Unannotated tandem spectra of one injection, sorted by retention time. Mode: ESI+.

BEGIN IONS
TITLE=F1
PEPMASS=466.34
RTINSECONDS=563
466.53 100
463.29 10
242.28 7
466.33 5
185.90 5
463.78 4
226.96 4
284.30 4
447.43 4
129.99 4
462.67 4
464.30 4
141.09 4
315.17 4
430.93 4
464.26 4
464.18 3
199.40 3
265.96 3
461.51 3
466.21 3
378.19 3
464.73 3
176.64 3
233.87 3
352.79 3
420.26 3
259.11 2
END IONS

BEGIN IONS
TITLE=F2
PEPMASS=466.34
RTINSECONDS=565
466.53 100
463.27 15
463.78 12
242.28 7
108.97 7
466.60 7
154.98 6
464.77 6
369.06 6
432.74 6
451.56 6
401.93 5
447.47 5
265.98 5
214.25 5
283.17 5
429.00 5
330.94 5
373.22 5
95.09 5
282.97 5
466.39 5
156.08 5
175.95 5
226.95 4
262.93 4
287.12 4
362.92 4
386.26 4
464.54 4
265.58 4
391.77 4
301.15 4
343.20 4
442.19 4
450.83 4
END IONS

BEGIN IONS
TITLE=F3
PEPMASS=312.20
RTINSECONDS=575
312.33 100
310.14 11
298.89 7
136.08 6
245.01 6
271.13 6
312.21 5
237.11 5
267.87 5
310.32 5
106.95 5
281.93 5
58.85 5
158.96 4
END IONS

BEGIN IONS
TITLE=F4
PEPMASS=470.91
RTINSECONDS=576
471.11 100
172.12 25
469.30 20
116.05 13
468.54 12
471.24 12
270.03 10
396.19 9
227.13 8
467.54 7
439.76 7
265.96 6
441.78 6
395.17 6
163.08 6
401.81 6
435.24 6
449.25 6
470.99 6
256.98 5
441.27 5
208.08 5
469.20 5
292.90 5
184.90 5
414.03 5
428.25 5
469.39 5
155.14 5
376.84 5
432.17 5
468.21 5
85.97 5
173.08 5
365.11 5
401.93 4
END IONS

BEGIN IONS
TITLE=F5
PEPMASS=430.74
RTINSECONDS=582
226.95 100
158.96 32
430.39 13
428.26 12
311.29 10
221.13 9
111.04 9
226.99 9
294.95 9
428.31 9
164.06 9
349.31 9
95.09 8
135.53 8
90.98 8
299.12 8
318.99 8
387.28 8
147.70 8
429.17 8
228.95 7
77.94 7
141.13 7
156.98 7
252.88 7
362.93 7
177.11 7
199.17 7
430.48 7
292.81 7
369.23 7
END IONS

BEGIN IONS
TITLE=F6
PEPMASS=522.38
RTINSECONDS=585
522.60 100
270.32 9
522.36 6
254.29 5
270.36 5
185.77 5
390.22 5
519.81 5
184.89 5
210.12 4
346.87 4
134.09 4
520.34 4
455.30 4
177.06 4
518.84 4
519.33 4
301.68 4
522.72 4
195.07 4
240.27 4
475.82 4
490.47 4
520.31 4
522.11 4
320.86 3
END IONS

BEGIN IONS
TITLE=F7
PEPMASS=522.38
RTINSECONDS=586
522.60 100
270.31 8
103.04 6
226.95 6
463.07 6
522.77 5
269.14 5
346.04 5
522.30 5
423.17 4
503.33 4
520.83 4
320.87 4
195.08 4
216.92 4
456.27 4
520.56 4
520.60 4
522.43 4
286.62 4
507.68 4
519.29 4
519.24 3
388.85 3
END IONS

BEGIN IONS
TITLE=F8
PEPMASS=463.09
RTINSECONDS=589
463.29 100
460.34 45
262.93 34
273.09 31
387.29 30
219.15 29
158.97 28
393.21 27
328.92 26
184.89 25
342.41 25
463.24 25
408.20 24
133.97 23
461.33 23
307.19 23
407.20 23
461.37 19
END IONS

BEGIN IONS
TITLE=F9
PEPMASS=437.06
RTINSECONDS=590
437.23 100
184.89 16
434.29 16
283.22 15
142.95 14
435.30 13
406.23 11
434.35 11
435.20 10
362.94 10
229.09 10
307.84 9
434.74 8
366.40 8
370.23 8
185.89 8
199.35 8
118.58 7
249.73 7
297.80 7
395.14 7
357.82 7
165.01 7
320.87 7
325.51 7
435.47 7
END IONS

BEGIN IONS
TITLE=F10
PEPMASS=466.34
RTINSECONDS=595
466.54 100
463.29 20
463.78 8
226.95 6
177.61 5
242.29 5
329.14 5
189.01 5
463.18 5
224.93 4
464.29 4
265.96 4
395.23 4
400.81 4
359.25 4
172.12 4
321.88 4
116.05 4
313.88 4
332.82 4
392.27 4
425.25 4
464.78 4
315.16 4
327.94 4
400.24 4
466.22 3
466.31 3
244.29 3
END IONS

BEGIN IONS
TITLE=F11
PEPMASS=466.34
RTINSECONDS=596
466.53 100
463.77 12
265.97 9
464.78 8
464.27 8
355.26 7
466.31 7
158.96 7
388.85 6
331.21 6
332.82 6
375.84 6
149.08 5
371.89 5
421.24 5
466.22 5
466.60 5
362.92 5
463.28 5
END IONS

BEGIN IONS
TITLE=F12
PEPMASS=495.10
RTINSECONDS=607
495.30 100
226.95 37
294.94 14
492.31 11
493.35 7
355.22 6
453.28 6
494.77 6
427.83 6
456.31 5
419.38 5
306.14 5
492.54 5
284.01 5
359.89 5
129.05 5
223.92 5
304.97 5
115.08 5
243.09 5
429.20 5
433.28 5
362.93 5
408.79 5
455.30 5
495.20 5
245.17 4
357.21 4
357.97 4
479.40 4
493.22 4
495.24 4
343.87 4
149.13 4
158.98 4
453.79 4
END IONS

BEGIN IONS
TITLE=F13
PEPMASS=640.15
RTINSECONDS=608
640.41 100
165.01 43
312.30 40
368.95 38
558.87 36
283.26 35
636.92 35
401.97 35
569.32 35
118.98 33
553.35 33
52.12 32
505.96 31
106.95 30
469.91 30
211.11 28
474.94 28
555.21 28
638.42 28
637.16 28
172.09 26
249.16 26
632.64 26
284.26 26
570.31 26
310.32 25
349.42 25
226.95 23
311.29 23
END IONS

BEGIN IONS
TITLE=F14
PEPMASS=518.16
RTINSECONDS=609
473.32 100
361.19 84
474.32 58
249.07 43
417.25 40
305.13 32
363.20 32
382.94 28
226.96 27
516.36 27
518.35 26
177.06 26
343.94 25
485.32 25
306.13 24
453.21 24
184.90 23
343.04 23
437.23 23
441.29 22
380.96 22
390.12 22
451.36 22
268.90 21
349.13 21
482.31 21
485.79 21
507.35 21
347.12 20
158.97 20
185.00 20
380.92 20
515.26 20
130.06 19
418.25 19
475.22 19
END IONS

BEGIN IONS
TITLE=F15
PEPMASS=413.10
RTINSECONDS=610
413.26 100
301.14 14
109.10 12
411.48 10
413.32 9
410.47 8
411.20 7
245.06 7
411.35 6
66.67 6
171.03 6
214.26 6
290.80 6
283.16 5
325.86 5
267.27 5
411.28 5
411.41 5
410.43 4
187.16 4
277.91 4
371.17 4
END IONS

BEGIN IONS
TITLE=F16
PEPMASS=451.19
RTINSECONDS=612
451.38 100
451.23 18
413.27 10
449.19 8
221.14 7
156.08 7
236.93 7
448.76 6
167.03 6
247.92 6
283.95 6
184.89 5
189.13 5
381.30 5
366.16 5
275.19 5
414.27 5
226.95 5
315.19 5
317.92 5
451.44 5
374.89 5
239.15 4
449.32 3
END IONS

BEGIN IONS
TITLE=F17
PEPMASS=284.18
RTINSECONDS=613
284.30 100
98.37 7
267.21 6
197.21 6
245.88 6
146.07 5
149.13 5
215.05 5
209.13 5
218.92 4
283.99 4
212.24 4
282.29 4
165.03 4
111.18 4
190.06 4
284.24 4
243.95 4
END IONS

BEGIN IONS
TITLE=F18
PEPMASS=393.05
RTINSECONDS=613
393.21 100
391.28 24
393.30 13
256.96 12
107.73 11
74.76 9
347.78 9
149.03 8
324.87 8
357.59 8
309.20 8
390.13 8
265.95 8
83.46 8
288.84 7
62.58 7
226.95 6
END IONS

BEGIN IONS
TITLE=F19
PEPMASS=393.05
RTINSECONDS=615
393.21 100
149.03 12
391.23 11
393.30 9
210.09 8
166.42 8
391.35 7
324.24 6
324.81 6
271.11 6
391.19 6
200.18 6
281.17 6
191.11 5
375.28 5
226.95 4
END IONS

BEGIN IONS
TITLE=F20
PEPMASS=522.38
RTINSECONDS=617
522.60 100
522.30 4
503.30 4
520.59 4
184.89 3
320.86 3
311.70 3
454.91 3
133.09 2
519.17 2
230.92 2
270.32 2
321.88 2
383.96 2
132.98 2
388.85 2
248.08 2
258.11 2
520.32 2
116.58 2
289.92 2
317.90 2
341.23 2
499.66 2
520.51 2
226.95 2
250.92 2
451.58 2
519.32 2
246.13 2
251.00 2
518.73 2
362.19 2
520.24 2
446.85 2
504.39 2
END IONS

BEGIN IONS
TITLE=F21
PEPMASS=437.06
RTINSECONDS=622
437.24 100
435.29 13
184.89 11
226.95 10
252.88 7
423.15 7
140.05 7
435.23 7
349.15 6
354.19 6
434.71 6
267.17 6
123.10 6
231.02 6
437.36 6
133.09 5
141.14 5
195.14 5
317.13 5
372.18 5
311.28 5
421.83 5
254.87 5
321.87 5
388.84 5
434.75 5
434.28 4
371.17 4
END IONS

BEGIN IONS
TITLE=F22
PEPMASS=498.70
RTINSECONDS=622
226.95 100
158.96 18
496.32 15
434.63 12
495.56 11
294.94 10
296.88 10
362.93 9
278.61 8
242.28 8
456.31 8
295.98 7
290.92 7
320.86 7
365.93 7
254.28 7
129.99 6
284.82 6
358.34 6
393.29 6
441.29 6
498.38 6
237.08 6
430.91 6
182.89 5
END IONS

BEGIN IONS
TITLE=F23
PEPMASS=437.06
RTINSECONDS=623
437.23 100
184.89 8
300.96 7
413.19 5
410.95 5
371.17 5
434.87 5
393.37 5
252.87 5
357.24 5
226.95 5
217.12 4
279.52 4
435.26 4
326.07 4
343.78 4
375.12 4
435.22 4
302.07 4
308.90 4
437.32 4
437.17 4
155.07 4
320.86 4
435.10 4
299.12 4
232.99 4
434.28 3
435.34 3
367.18 3
END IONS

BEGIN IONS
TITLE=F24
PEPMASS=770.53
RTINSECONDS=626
226.95 100
634.88 44
430.91 40
498.90 36
702.86 32
362.93 30
158.96 25
265.96 19
770.85 19
635.88 18
432.93 16
500.91 16
566.89 15
161.02 15
633.82 15
227.95 14
246.93 14
294.94 13
159.19 13
209.12 13
358.89 13
216.93 12
323.18 12
350.30 12
492.41 12
518.96 12
342.28 12
388.00 12
766.50 12
247.21 11
360.88 11
469.93 11
529.26 11
558.89 11
767.53 11
292.00 11
END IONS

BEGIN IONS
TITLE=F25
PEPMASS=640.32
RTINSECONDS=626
640.41 100
640.59 80
283.26 51
311.29 30
244.13 29
132.99 24
606.86 22
227.96 22
370.98 22
125.14 21
224.14 21
233.11 20
556.23 20
133.09 20
270.99 18
607.38 18
607.91 18
261.13 18
269.15 18
637.32 18
352.91 18
312.29 17
583.33 17
499.32 16
363.92 16
537.90 16
637.40 16
441.29 15
494.21 15
521.21 15
282.38 15
427.27 15
469.93 15
226.95 14
502.15 14
559.56 14
END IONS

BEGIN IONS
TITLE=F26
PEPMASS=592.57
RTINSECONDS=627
525.29 100
526.28 86
282.32 62
427.27 58
590.45 57
249.83 56
547.28 53
423.26 50
579.72 48
525.39 46
254.29 45
592.30 45
177.11 44
503.26 44
592.41 44
195.04 43
256.27 43
458.03 43
590.31 42
184.89 41
320.87 41
487.45 41
178.10 40
505.79 40
524.81 40
590.06 40
590.39 40
155.07 39
291.23 39
151.15 38
226.95 38
280.30 38
311.13 38
252.87 37
499.18 37
353.89 36
END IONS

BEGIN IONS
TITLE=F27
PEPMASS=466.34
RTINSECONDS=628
466.53 100
463.78 35
463.29 28
464.30 25
226.95 23
427.28 11
464.77 10
429.23 9
122.10 9
362.93 9
384.17 9
466.48 9
137.06 8
359.20 8
407.23 8
182.91 8
401.20 8
466.31 8
276.90 8
385.27 7
265.98 7
324.79 7
430.92 7
466.60 7
327.93 6
END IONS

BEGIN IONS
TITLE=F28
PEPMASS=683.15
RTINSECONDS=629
683.44 100
158.96 17
420.93 12
477.16 11
681.40 11
651.43 10
276.90 9
479.11 9
250.88 9
364.82 8
442.87 8
593.87 8
682.93 8
265.97 8
597.33 8
126.10 8
346.12 8
498.90 8
226.95 7
388.86 7
509.31 7
375.21 7
481.87 7
308.89 7
503.85 7
551.35 7
175.95 7
530.71 7
679.47 7
353.84 6
680.49 5
END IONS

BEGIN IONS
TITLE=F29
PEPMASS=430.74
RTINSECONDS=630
226.95 100
158.97 38
428.28 27
429.17 18
362.93 15
430.40 10
407.21 10
159.98 9
227.96 9
397.26 8
428.40 8
428.75 8
427.32 8
417.26 8
415.25 7
151.15 7
289.09 7
239.10 6
295.93 6
84.41 6
427.81 6
309.18 6
393.15 6
294.00 6
361.25 6
227.09 5
229.78 5
330.25 5
428.35 5
149.02 5
234.19 5
294.94 4
END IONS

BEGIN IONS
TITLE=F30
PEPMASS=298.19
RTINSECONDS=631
298.31 100
109.11 10
227.96 9
103.04 8
165.02 8
292.97 8
298.35 8
184.89 8
280.30 8
296.17 7
184.84 7
237.21 7
279.14 7
129.98 6
252.88 4
END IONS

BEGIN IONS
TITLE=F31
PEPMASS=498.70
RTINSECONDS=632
226.95 100
158.96 42
362.93 25
294.94 25
90.98 17
184.89 16
463.76 15
496.57 13
456.31 12
463.26 12
498.60 12
252.92 10
453.26 10
280.24 9
127.29 9
496.25 9
496.33 9
452.48 8
365.10 8
458.95 8
320.86 7
431.92 7
495.29 7
495.25 7
496.61 7
129.98 7
495.47 7
430.91 6
455.31 5
END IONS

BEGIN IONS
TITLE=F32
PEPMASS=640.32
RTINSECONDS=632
640.41 100
283.26 72
640.59 39
255.24 33
226.95 28
638.39 27
631.42 26
158.96 25
117.09 23
228.96 23
284.26 23
583.60 23
554.88 23
280.90 22
358.77 22
569.30 22
101.27 21
311.30 21
336.92 21
639.96 21
403.83 19
569.34 19
629.40 19
517.50 19
139.16 18
279.92 18
312.30 18
640.49 18
394.87 18
167.00 17
591.40 17
264.90 17
378.92 17
578.84 16
570.31 15
638.46 14
END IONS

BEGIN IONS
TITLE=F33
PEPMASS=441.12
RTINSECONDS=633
441.30 100
438.24 19
439.25 13
306.90 11
438.50 6
273.05 6
337.98 5
371.17 5
423.42 5
373.16 5
441.20 5
158.96 5
276.51 5
362.34 5
391.33 5
441.46 5
275.11 4
308.89 4
315.15 4
347.79 4
358.94 4
236.99 4
439.35 4
226.95 4
441.39 4
167.14 4
299.36 4
438.28 4
END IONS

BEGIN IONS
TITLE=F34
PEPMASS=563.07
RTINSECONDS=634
563.30 100
226.95 22
535.30 13
362.92 13
433.20 11
158.97 10
561.32 9
430.92 6
507.27 6
447.22 6
435.25 6
62.17 5
436.26 5
448.22 5
294.94 5
90.98 4
563.18 4
464.26 4
508.30 4
359.87 4
551.72 4
517.27 4
232.06 4
294.18 4
518.26 4
113.63 4
419.22 4
489.26 4
524.31 4
529.28 4
529.81 4
238.25 4
475.24 4
534.26 4
521.24 4
560.37 3
END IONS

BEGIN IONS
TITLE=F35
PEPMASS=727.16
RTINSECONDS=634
727.46 100
226.95 25
252.88 14
592.81 13
320.87 13
724.64 13
524.83 12
457.83 11
405.83 11
311.21 10
388.85 10
685.43 10
385.25 10
725.51 10
419.22 9
540.90 9
626.86 9
725.45 9
175.10 9
594.94 9
185.89 8
311.15 8
435.23 8
457.15 8
461.50 8
325.06 8
660.85 8
690.43 8
421.89 8
253.88 8
657.38 8
265.97 8
378.87 7
430.91 7
521.86 7
467.39 7
END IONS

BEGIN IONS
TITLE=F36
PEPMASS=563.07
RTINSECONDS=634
563.30 100
362.93 17
561.40 15
535.30 14
226.95 12
294.94 9
435.26 9
433.20 6
447.22 6
537.26 6
561.31 6
517.25 6
489.26 5
507.28 5
483.23 5
430.92 5
536.31 5
461.23 4
436.26 4
529.32 4
515.31 4
405.23 4
448.22 4
561.23 4
115.06 4
204.92 4
254.15 4
534.25 4
288.95 4
158.96 3
159.00 3
424.93 3
356.71 3
437.26 3
462.42 3
524.33 3
END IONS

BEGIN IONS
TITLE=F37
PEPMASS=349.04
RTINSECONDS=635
349.18 100
282.15 7
347.25 7
197.99 6
259.86 6
347.15 6
160.13 6
129.98 5
308.30 5
54.92 5
222.19 5
346.15 5
349.28 5
349.33 5
END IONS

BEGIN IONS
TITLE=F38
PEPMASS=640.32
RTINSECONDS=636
283.26 100
640.41 99
311.29 77
255.23 67
129.99 58
158.97 54
284.27 50
640.58 46
569.32 43
200.11 38
638.38 35
200.86 32
159.97 31
638.48 31
572.33 30
507.86 30
226.96 29
244.84 29
459.22 29
570.32 29
597.78 29
265.96 28
365.07 28
273.14 27
384.37 27
420.88 27
447.89 26
607.38 26
617.36 26
184.89 25
442.30 25
302.16 25
357.91 25
215.09 24
323.00 24
301.22 23
END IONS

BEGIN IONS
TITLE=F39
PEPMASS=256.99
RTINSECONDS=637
257.10 100
186.90 8
144.08 8
257.18 8
257.14 7
240.27 7
137.09 5
215.89 4
END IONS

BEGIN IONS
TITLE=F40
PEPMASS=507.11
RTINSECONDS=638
507.33 100
441.29 46
505.31 22
437.23 20
442.30 18
504.34 14
505.21 13
304.98 12
90.99 11
210.12 11
475.81 11
256.26 10
161.02 9
440.29 9
491.43 9
177.12 8
283.18 8
459.47 8
164.04 8
305.13 8
439.47 8
504.80 8
507.20 8
300.96 8
428.28 8
463.29 8
129.99 8
46.48 8
322.86 8
441.25 8
275.28 7
284.30 7
437.16 7
273.62 7
490.05 7
442.00 7
END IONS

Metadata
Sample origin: Cyanobacteria
Mass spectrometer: maXis
Study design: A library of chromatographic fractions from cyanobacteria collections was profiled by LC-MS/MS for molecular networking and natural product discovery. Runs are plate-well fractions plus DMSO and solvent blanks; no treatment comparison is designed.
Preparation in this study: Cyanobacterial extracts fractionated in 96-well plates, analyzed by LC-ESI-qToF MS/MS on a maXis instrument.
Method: LC-ESI-qToF MS/MS, maXis
Dataset: Cyanobacteria
